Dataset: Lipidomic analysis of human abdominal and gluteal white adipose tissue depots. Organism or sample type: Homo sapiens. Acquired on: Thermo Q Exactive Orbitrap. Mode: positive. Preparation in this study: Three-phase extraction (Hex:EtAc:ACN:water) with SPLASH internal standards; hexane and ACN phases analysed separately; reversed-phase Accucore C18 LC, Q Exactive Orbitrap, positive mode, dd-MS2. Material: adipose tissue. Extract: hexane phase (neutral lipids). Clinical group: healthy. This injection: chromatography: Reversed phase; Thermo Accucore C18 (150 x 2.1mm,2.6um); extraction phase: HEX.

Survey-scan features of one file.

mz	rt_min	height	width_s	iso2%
298.2018	1.17	6.7e5	11	-
310.2017	1.17	4.8e5	11	-
293.1750	1.17	1.9e5	11	-
338.2329	1.17	1.8e5	11	-
326.2330	1.17	1.8e5	19	-
269.1751	1.17	1.0e5	37	-
308.7628	1.17	7.2e4	13	-
302.1965	1.17	7.1e4	40	-
342.2279	1.22	2.5e5	11	-
328.1336	1.22	2.5e5	11	-
370.2592	1.22	8.8e4	24	-
314.2328	1.22	5.4e4	27	-
280.8383	1.22	5.0e4	16	-
307.2483	1.26	6.8e4	11	-
279.1956	1.26	6.5e4	37	-
732.5493	1.26	3.9e4	11	-
283.1908	1.31	4.2e5	11	-
290.2694	1.31	3.5e5	11	-
300.2173	1.31	2.1e5	11	-
325.2013	1.31	1.7e5	19	-
323.2221	1.35	3.9e5	11	-
356.2437	1.35	3.0e5	13	-
368.2801	1.35	1.3e5	8	-
299.1758	1.35	7.3e4	13	-
353.8424	1.35	4.1e4	35	-
286.8471	1.35	3.1e4	37	-
348.2385	1.40	1.4e6	16	-
341.1366	1.40	6.0e5	8	-
309.2065	1.40	3.3e5	19	-
316.1546	1.40	1.6e5	13	-
384.2750	1.40	1.0e5	19	-
267.9180	1.44	8.1e4	155	-
282.9054	1.44	6.9e4	117	-
255.9446	1.44	5.1e4	83	-
404.8394	1.44	4.3e4	48	-
275.2008	1.44	3.7e4	51	-
281.1752	1.48	4.2e5	11	-
337.2375	1.48	3.9e5	11	-
336.2538	1.48	3.8e5	11	-
284.8500	1.48	9.0e4	149	-
295.8838	1.48	7.4e4	243	-
368.8227	1.48	7.3e4	118	-
262.9263	1.48	6.2e4	56	-
336.8521	1.48	5.5e4	72	-
369.8276	1.48	5.2e4	75	-
287.2416	1.48	5.1e4	54	-
420.8248	1.48	5.1e4	72	-
518.4066	1.48	5.0e4	69	-
303.9390	1.48	4.6e4	32	-
294.8678	1.48	4.2e4	43	-
766.6198	1.48	3.9e4	83	-
284.2224	1.48	3.3e4	32	-
337.2012	1.53	3.5e5	11	-
339.2171	1.53	3.4e5	11	-
278.8937	1.53	2.3e5	408	-
262.8883	1.53	1.1e5	464	-
268.8648	1.53	6.6e4	56	-
385.8126	1.53	6.4e4	112	-
549.3808	1.53	4.9e4	120	-
297.8979	1.53	4.4e4	43	-
270.8619	1.53	4.4e4	32	-
476.8394	1.53	3.9e4	56	-
769.7108	1.53	3.6e4	43	-
338.8493	1.53	3.5e4	21	-
333.3346	1.53	3.3e4	24	-
293.1753	1.57	1.1e6	11	-
312.2538	1.57	6.2e5	11	-
338.2329	1.57	3.3e5	11	-
265.2167	1.57	7.6e4	88	-
284.9082	1.57	7.3e4	155	-
280.8906	1.57	7.1e4	227	-
327.2168	1.57	6.2e4	75	-
340.8639	1.57	6.1e4	83	-
319.8800	1.57	5.4e4	67	-
646.4546	1.57	5.1e4	32	-
306.2429	1.57	3.8e4	67	-
352.8371	1.57	3.4e4	56	-
351.0999	1.62	1.1e6	11	-
329.2329	1.62	9.8e4	16	-
346.2593	1.62	7.2e4	13	-
267.2323	1.62	6.6e4	120	-
408.8516	1.62	5.9e4	128	-
486.8683	1.62	5.3e4	131	-
637.5616	1.62	3.3e4	29	-
302.3059	1.66	1.1e6	11	-
372.2749	1.66	6.2e4	22	-
367.8831	1.66	4.0e4	30	-
269.2480	1.71	2.6e5	13	-
286.9490	1.71	5.4e4	155	-
323.9321	1.71	4.6e4	51	-
254.1391	1.71	3.6e4	22	-
425.8417	1.71	3.6e4	43	-
270.2148	1.75	5.9e4	187	-
906.7756	1.75	4.0e4	22	-
315.2728	1.75	3.2e4	30	-
267.1725	1.80	1.1e6	11	-
464.2866	1.80	2.0e5	11	-
362.8662	1.80	1.3e5	371	-
618.3499	1.80	3.3e4	29	-
324.2174	1.84	1.5e6	11	-
